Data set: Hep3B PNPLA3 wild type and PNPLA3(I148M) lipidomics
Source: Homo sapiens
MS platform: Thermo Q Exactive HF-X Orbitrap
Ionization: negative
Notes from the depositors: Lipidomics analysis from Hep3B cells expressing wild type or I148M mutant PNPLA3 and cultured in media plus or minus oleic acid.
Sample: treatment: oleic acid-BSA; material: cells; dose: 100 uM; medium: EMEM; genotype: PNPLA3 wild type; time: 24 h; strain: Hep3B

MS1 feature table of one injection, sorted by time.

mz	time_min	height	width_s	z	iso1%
512.3624	2.70	6.8e4	10	-	-
256.9550	2.70	5.9e4	11	-	-
573.1375	2.70	5.0e4	9	-	-
348.9540	2.70	4.5e4	22	-	-
777.3529	2.70	4.1e4	9	-	-
264.9343	2.70	4.0e4	23	-	-
1101.7818	2.70	3.9e4	8	-	-
506.3249	2.72	3.7e5	11	1	31
271.0159	2.72	1.8e5	26	-	-
709.3654	2.72	6.0e4	11	-	-
407.1688	2.72	3.9e4	13	-	-
567.3237	2.72	3.9e4	10	-	-
299.9189	2.73	2.2e5	17	-	-
329.0325	2.73	1.2e5	35	-	-
288.2928	2.73	6.0e4	9	-	-
492.2660	2.73	3.7e4	9	-	-
484.3314	2.75	3.7e5	7	-	-
553.3249	2.75	1.8e5	5	1	20
214.4808	2.75	1.0e5	15	-	-
281.2486	2.75	4.7e4	18	-	-
615.2965	2.75	3.7e4	6	-	-
430.0689	2.77	4.8e4	10	-	-
546.2814	2.78	6.9e4	7	-	-
275.0763	2.80	8.4e4	43	-	-
491.2625	2.81	1.4e5	14	-	-
339.2328	2.83	3.7e4	13	-	-
423.2752	2.84	5.0e4	13	-	-
301.2173	2.92	4.1e4	11	1	29
524.3357	3.04	1.6e5	12	1	29
436.2832	3.08	1.3e5	8	1	27
599.3203	3.10	2.1e5	6	1	30
526.3516	3.15	1.2e5	13	1	31
438.2991	3.18	6.2e4	7	1	25
494.3252	3.18	5.3e4	11	1	29
365.2366	3.21	4.1e4	6	1	18
466.2937	3.23	1.4e5	7	1	25
271.2280	3.23	1.1e5	7	1	18
537.3199	3.23	4.1e4	9	1	29
462.2991	3.23	3.9e4	9	1	25
552.3675	3.34	4.2e4	14	-	-
580.3621	3.34	4.0e4	16	1	33
327.2329	3.46	7.9e4	12	1	25
353.1427	3.68	3.8e4	12	-	-
253.2171	3.74	8.6e4	12	-	-
384.9352	3.76	1.9e5	32	-	-
303.2329	3.76	1.0e5	12	1	32
368.9614	3.76	5.7e4	29	-	-
212.9104	3.76	5.0e4	64	-	-
375.2753	3.79	6.0e4	8	-	-
443.2625	3.79	5.6e4	15	-	-
694.4305	3.84	6.3e4	27	-	-
231.9853	3.89	4.0e4	23	-	-
348.9541	3.90	5.1e4	27	-	-
227.9815	3.90	3.8e4	21	-	-
271.0159	3.92	2.0e5	42	-	-
299.9189	3.92	9.4e4	25	-	-
510.3468	3.92	7.8e4	14	-	-
611.3497	3.92	4.3e4	7	-	-
813.5975	3.92	4.1e4	6	-	-
1091.7244	3.93	8.9e4	8	1	52
720.4462	3.93	7.8e4	22	1	44
239.0923	3.93	4.3e4	16	-	-
481.3314	3.93	4.1e4	11	-	-
636.3493	3.95	3.2e5	11	1	37
698.3196	3.95	9.0e4	9	-	-
772.3239	3.95	5.0e4	12	-	-
840.3118	3.95	4.6e4	15	-	-
214.4802	3.96	9.1e4	9	-	-
568.1108	3.96	6.0e4	16	-	-
766.3074	3.96	4.8e4	10	-	-
704.3372	3.98	9.3e4	11	1	34
299.2590	3.98	4.2e4	11	-	-
393.2592	3.98	3.9e4	9	-	-
329.2484	3.99	6.1e4	5	-	-
568.1203	3.99	4.8e4	11	-	-
212.9787	4.01	3.7e5	30	-	-
293.1758	4.01	1.7e5	10	-	-
429.2826	4.01	9.4e4	6	1	30
283.2643	4.01	8.4e4	13	-	-
473.2824	4.01	7.4e4	8	-	-
455.2823	4.01	6.8e4	8	-	-
513.2852	4.01	5.6e4	15	-	-
207.0883	4.01	5.3e4	29	-	-
407.1685	4.01	4.3e4	16	-	-
834.2948	4.01	4.2e4	13	-	-
632.3930	4.01	3.9e4	19	-	-
568.6017	4.01	3.8e4	13	-	-
548.2966	4.02	1.3e5	7	1	48
391.2620	4.02	7.2e4	11	-	-
279.2330	4.02	6.6e4	8	-	-
719.5640	4.02	5.9e4	6	-	-
610.2665	4.02	5.0e4	6	-	-
1003.6727	4.02	5.0e4	7	-	-
344.9789	4.02	4.9e4	30	-	-
302.8316	4.02	4.2e4	14	-	-
232.9863	4.04	3.4e5	30	-	-
264.9342	4.04	7.3e4	13	-	-
280.9829	4.05	4.8e4	22	-	-
359.0709	4.08	3.9e4	23	-	-
534.3560	4.10	4.4e4	10	-	-
506.3249	4.13	3.8e5	8	1	32
210.9687	4.16	5.3e4	66	-	-
828.4056	4.31	5.0e4	18	-	-
552.3672	4.71	8.5e4	17	1	30
464.3144	4.77	2.2e5	8	1	28
582.3776	4.89	1.6e5	14	1	33
554.3828	4.89	8.6e4	18	1	35
466.3304	4.89	5.8e4	10	1	30
299.2591	4.92	5.6e4	8	1	23
222.8778	4.98	4.7e4	72	-	-
494.3251	4.98	4.3e4	8	1	24
635.4166	5.12	8.2e4	8	1	51
355.1583	5.24	9.9e4	12	-	-
255.2328	5.25	1.5e5	9	-	-
400.1557	5.25	4.7e4	12	-	-
371.1530	5.25	3.9e4	12	-	-
333.0951	5.27	4.4e4	18	-	-
299.2591	5.30	4.9e4	17	-	-
340.2032	5.30	3.7e4	22	-	-
452.9226	5.32	1.3e5	16	-	-
214.4768	5.32	7.4e4	5	-	-
430.0691	5.32	3.8e4	8	-	-
249.0305	5.32	3.8e4	10	-	-
312.1719	5.33	7.5e4	18	-	-
581.1379	5.33	4.3e4	17	-	-
283.1915	5.33	4.2e4	6	-	-
426.1713	5.35	1.1e5	14	1	34
207.0883	5.35	9.1e4	18	-	-
221.1544	5.35	7.9e4	16	-	-
861.5925	5.36	1.7e5	14	1	27
550.8635	5.36	5.8e4	14	-	-
248.8867	5.36	4.1e4	16	-	-
242.1759	5.36	4.1e4	19	-	-
812.5854	5.38	1.2e5	17	-	-
409.3110	5.38	7.3e4	16	-	-
297.2433	5.38	6.2e4	19	-	-
498.9178	5.38	5.7e4	11	-	-
344.9791	5.38	5.2e4	26	-	-
207.9307	5.38	4.5e4	17	-	-
624.8684	5.38	4.5e4	19	-	-
686.8382	5.38	4.3e4	14	-	-
827.5168	5.38	3.8e4	15	-	-
211.0970	5.38	3.8e4	16	-	-
368.9614	5.39	1.1e5	23	-	-
214.4802	5.39	1.1e5	6	-	-
212.8813	5.39	7.7e4	25	-	-
430.9293	5.39	7.1e4	8	-	-
294.1793	5.39	5.8e4	13	-	-
204.9700	5.39	5.4e4	13	-	-
280.9829	5.39	5.1e4	25	-	-
226.9654	5.39	4.7e4	16	-	-
759.5912	5.39	4.5e4	16	-	-
767.6242	5.39	4.4e4	16	-	-
231.9854	5.39	4.1e4	18	-	-
481.3322	5.41	1.9e5	13	-	-
440.8887	5.41	9.9e4	13	-	-
236.1051	5.41	6.3e4	16	-	-
297.1619	5.41	4.9e4	15	-	-
489.2776	5.41	4.5e4	6	-	-
215.1284	5.41	4.1e4	18	-	-
239.1285	5.41	3.9e4	15	-	-
699.6061	5.41	3.8e4	9	-	-
316.9476	5.42	3.5e5	13	-	-
271.0159	5.42	3.4e5	17	-	-
327.2539	5.42	3.3e5	11	1	26
264.9343	5.42	1.9e5	15	-	-
297.1531	5.42	1.2e5	22	-	-
304.9139	5.42	1.1e5	15	-	-
294.9507	5.42	1.0e5	13	-	-
576.8632	5.42	9.8e4	13	-	-
210.8836	5.42	9.7e4	24	-	-
715.6129	5.42	9.5e4	16	1	50
300.9748	5.42	8.8e4	16	-	-
313.2384	5.42	7.6e4	18	-	-
533.1434	5.42	6.0e4	10	-	-
311.2226	5.42	5.5e4	14	-	-
407.1687	5.42	5.2e4	17	-	-
229.1443	5.42	4.2e4	16	-	-
644.8509	5.42	4.1e4	15	-	-
315.2538	5.42	3.9e4	18	-	-
742.6320	5.44	3.3e5	16	1	35
735.5818	5.44	3.0e5	17	1	53
293.1758	5.44	2.8e5	15	-	-
397.1685	5.44	2.5e5	8	1	32
563.5045	5.44	2.5e5	8	1	30
378.9182	5.44	2.4e5	14	-	-
514.8928	5.44	2.1e5	13	-	-
242.9432	5.44	2.0e5	14	-	-
473.2823	5.44	1.9e5	15	1	32
310.9310	5.44	1.8e5	14	-	-
743.5947	5.44	1.7e5	12	1	62
349.2361	5.44	1.3e5	8	-	-
357.2798	5.44	1.2e5	9	1	39
520.9096	5.44	1.1e5	17	-	-
582.8804	5.44	1.1e5	14	-	-
508.8760	5.44	9.6e4	14	-	-
372.9015	5.44	9.4e4	11	-	-
760.5857	5.44	9.0e4	20	-	-
662.4214	5.44	8.8e4	4	-	-
417.2237	5.44	8.3e4	8	-	-
288.9365	5.44	8.0e4	9	-	-
618.8516	5.44	7.8e4	8	-	-
530.8671	5.44	7.6e4	13	-	-
766.6205	5.44	7.2e4	12	-	-
462.8794	5.44	5.5e4	13	-	-
517.1483	5.44	5.0e4	10	-	-
459.1285	5.44	4.8e4	5	-	-
424.9120	5.44	4.8e4	17	-	-
400.9089	5.44	4.6e4	15	-	-
723.6261	5.44	4.5e4	11	-	-
436.9488	5.44	4.5e4	12	-	-
285.2071	5.44	4.5e4	13	-	-
203.0597	5.44	4.5e4	20	-	-
981.8587	5.44	4.4e4	8	-	-
585.4860	5.44	4.4e4	9	-	-
394.8915	5.44	4.2e4	16	-	-
298.9571	5.44	4.2e4	17	-	-
761.5985	5.44	4.1e4	12	-	-
462.3227	5.44	3.8e4	14	-	-
811.5820	5.45	2.2e5	17	-	-
446.9055	5.45	1.9e5	13	-	-
362.9416	5.45	9.0e4	13	-	-
829.5925	5.45	7.8e4	13	1	63
348.9540	5.45	7.0e4	15	-	-
482.3356	5.45	6.7e4	10	-	-
262.0747	5.45	6.4e4	15	-	-
299.9190	5.45	6.2e4	16	-	-
588.8975	5.45	5.9e4	16	-	-
492.8995	5.45	5.6e4	12	-	-
239.0922	5.45	5.4e4	17	-	-
560.8864	5.45	5.2e4	16	-	-
598.8548	5.45	5.0e4	8	-	-
650.8678	5.45	4.8e4	16	-	-
534.8871	5.45	4.8e4	10	-	-
556.8805	5.45	4.8e4	14	-	-
746.6495	5.45	4.6e4	7	-	-
839.6192	5.47	1.5e5	15	1	66
758.5876	5.47	7.2e4	20	-	-
329.2333	5.47	4.7e4	9	-	-
482.8763	5.47	4.4e4	13	-	-
796.6375	5.47	4.0e4	5	-	-
274.9766	5.47	3.7e4	3	-	-
533.2917	5.90	4.6e4	8	1	33
622.4090	5.99	7.6e4	17	1	38
534.3565	6.02	2.0e5	8	1	30
596.3934	6.04	1.1e5	17	1	34
508.3407	6.07	9.4e4	8	1	31
300.0965	6.14	2.0e5	96	-	-
859.5876	6.17	1.7e5	18	1	65
760.5857	6.20	4.7e4	27	-	-
811.5824	6.22	7.9e4	18	1	51
446.3764	6.23	6.9e4	11	-	-
715.6132	6.23	5.7e4	18	1	53
793.6291	6.25	3.7e5	14	1	49
742.6321	6.25	1.3e5	32	1	46
839.6189	6.26	5.7e4	13	1	67
747.6172	6.47	1.5e5	78	-	-
760.5854	6.47	7.0e4	16	-	-
743.5950	6.51	6.6e4	73	-	-
737.5804	6.56	8.2e4	79	-	-
431.3167	6.74	5.3e4	5	-	-
580.3983	6.74	4.1e4	12	1	41
494.3622	6.77	9.0e4	12	1	30
582.4140	6.90	6.0e4	17	1	43
409.3112	7.02	7.1e4	31	-	-
773.6421	7.02	4.6e4	36	-	-
758.5883	7.05	4.4e4	10	-	-
790.6316	7.05	3.7e4	13	-	-
815.4876	7.08	1.7e5	7	1	43
812.5857	7.08	9.4e4	12	-	-
214.4786	7.08	5.5e4	9	-	-
742.6323	7.09	2.0e5	16	1	56
841.6284	7.09	1.4e5	10	1	44
368.9614	7.09	9.1e4	12	-	-
452.9226	7.09	7.3e4	11	-	-
300.9752	7.09	5.6e4	11	-	-
383.1898	7.09	5.2e4	11	1	38
735.5820	7.11	2.3e5	78	1	54
839.6188	7.11	1.7e5	10	1	60
309.2799	7.11	1.6e5	6	1	23
316.9477	7.11	1.2e5	11	-	-
283.2644	7.11	9.5e4	6	-	-
446.9058	7.11	9.0e4	8	-	-
715.6132	7.11	7.7e4	46	1	64
264.9343	7.11	7.5e4	10	-	-
310.9311	7.11	7.3e4	15	-	-
207.0883	7.11	6.0e4	13	-	-
582.8803	7.11	5.5e4	14	-	-
481.3324	7.11	5.3e4	5	-	-
221.1543	7.11	4.2e4	8	-	-
294.1793	7.11	4.0e4	9	-	-
239.0922	7.11	3.8e4	9	-	-
725.6419	7.12	3.5e5	63	1	50
811.5825	7.12	1.7e5	11	-	-
520.9099	7.12	1.2e5	13	-	-
378.9183	7.12	9.7e4	15	-	-
514.8929	7.12	8.1e4	12	-	-
304.9140	7.12	5.9e4	15	-	-
473.2826	7.12	5.4e4	6	-	-
738.5831	7.12	4.9e4	8	-	-
409.2052	7.12	4.9e4	7	-	-
399.1844	7.12	4.1e4	14	-	-
588.8977	7.12	4.0e4	13	-	-
789.5290	7.14	1.3e5	8	1	53
593.4060	7.26	9.7e4	8	1	43
661.4392	7.32	5.7e4	5	-	-
691.5033	7.33	6.6e4	15	-	-
765.4717	7.38	1.3e5	6	1	46
221.8784	7.38	6.6e4	101	-	-
803.1961	7.39	3.8e4	4	1	71
871.1835	7.41	5.7e4	4	-	-
773.6416	7.42	4.5e4	16	-	-
214.4802	7.44	7.2e4	14	-	-
1069.4634	7.44	4.7e4	6	1	91
1211.0299	7.44	3.8e4	9	-	-
933.4903	7.45	2.5e5	6	1	48
841.6282	7.45	1.4e5	8	1	36
1001.4777	7.45	8.2e4	7	1	55
816.6071	7.45	7.9e4	7	-	-
840.6212	7.45	6.7e4	6	-	-
430.0687	7.45	4.4e4	19	-	-
790.6317	7.47	3.8e4	11	-	-
995.4580	7.48	4.6e4	6	-	-
329.0325	7.50	1.7e5	190	-	-
650.4406	7.51	1.1e5	16	-	-
766.5243	7.51	4.3e4	10	-	-
718.5227	7.54	7.0e4	16	-	-
562.3877	7.56	2.7e5	7	1	35
314.1122	7.57	6.5e4	86	-	-
212.9645	7.57	4.7e4	58	-	-
651.4436	7.57	4.3e4	12	-	-
717.5192	7.60	1.7e5	12	-	-
536.3720	7.69	1.4e5	8	1	42
859.4759	7.69	5.6e4	12	1	60
624.4246	7.69	4.7e4	9	1	34
909.4910	7.73	4.2e4	6	1	46
741.4720	7.77	4.4e4	14	1	44
717.4715	7.79	1.4e5	12	1	46
885.4899	7.88	6.4e4	7	1	55
767.4876	7.96	1.3e5	14	1	49
743.4875	8.12	2.3e5	17	1	47
705.5193	8.12	1.3e5	12	1	48
837.5288	8.18	5.4e4	8	1	64
829.4877	8.19	5.5e4	5	1	42
805.5032	8.22	3.3e5	8	1	51
778.5033	8.24	3.9e4	10	-	-
214.4764	8.25	4.0e4	6	-	-
866.5559	8.25	3.8e4	17	-	-
766.5250	8.27	5.7e4	6	-	-
842.5559	8.28	7.9e4	19	1	56
720.4829	8.28	5.9e4	21	-	-
896.5453	8.33	4.3e4	9	-	-
691.4557	8.34	8.0e4	16	-	-
861.4902	8.34	7.5e4	8	1	47
868.5706	8.34	5.5e4	26	-	-
821.5214	8.34	4.8e4	10	-	-
735.5300	8.34	4.5e4	8	1	63
763.5613	8.36	1.0e5	17	-	-
690.4509	8.36	6.9e4	6	-	-
820.5711	8.36	6.5e4	13	1	52
1082.6494	8.38	4.2e4	6	1	78
228.9054	8.39	2.9e5	99	-	-
1269.7313	8.41	6.7e4	7	1	86
764.5646	8.41	3.9e4	17	-	-
831.5178	8.45	5.2e4	8	1	63
731.5349	8.47	8.4e4	22	1	43
780.5190	8.47	7.6e4	12	1	42
731.4890	8.47	6.8e4	12	1	31
804.5193	8.47	4.9e4	10	-	-
242.9944	8.47	4.2e4	32	-	-
855.5030	8.50	1.7e5	5	1	47
520.3771	8.50	1.4e5	9	1	32
678.4504	8.50	5.8e4	7	1	52
945.2029	8.50	4.9e4	7	1	82
797.5174	8.51	2.2e5	15	-	-
1040.6381	8.51	1.4e5	9	1	56
764.4992	8.51	9.3e4	5	1	52
920.5959	8.51	8.5e4	9	1	71
355.3219	8.53	5.2e4	7	-	-
761.5457	8.57	2.6e5	10	1	40
708.4610	8.60	1.6e5	6	1	43
805.4878	8.60	1.4e5	6	1	55
730.4670	8.62	3.9e4	7	-	-
1370.7791	8.64	5.3e4	5	1	90
845.5333	8.65	8.4e4	15	-	-
348.9541	8.65	7.1e4	36	-	-
210.9687	8.66	6.9e4	84	-	-
522.3935	8.66	6.8e4	14	-	-
693.4711	8.66	4.1e4	5	-	-
717.4716	8.68	1.3e5	20	-	-
744.4903	8.68	8.3e4	10	-	-
297.0590	8.68	5.4e4	25	-	-
718.5743	8.70	1.9e5	25	-	-
222.8778	8.70	1.2e5	139	-	-
430.0690	8.70	7.1e4	11	-	-
901.5447	8.70	5.8e4	5	-	-
611.4486	8.70	4.7e4	9	-	-
666.4507	8.71	1.4e5	6	-	-
594.4352	8.71	6.1e4	8	-	-
1167.6999	8.73	2.1e5	5	1	54
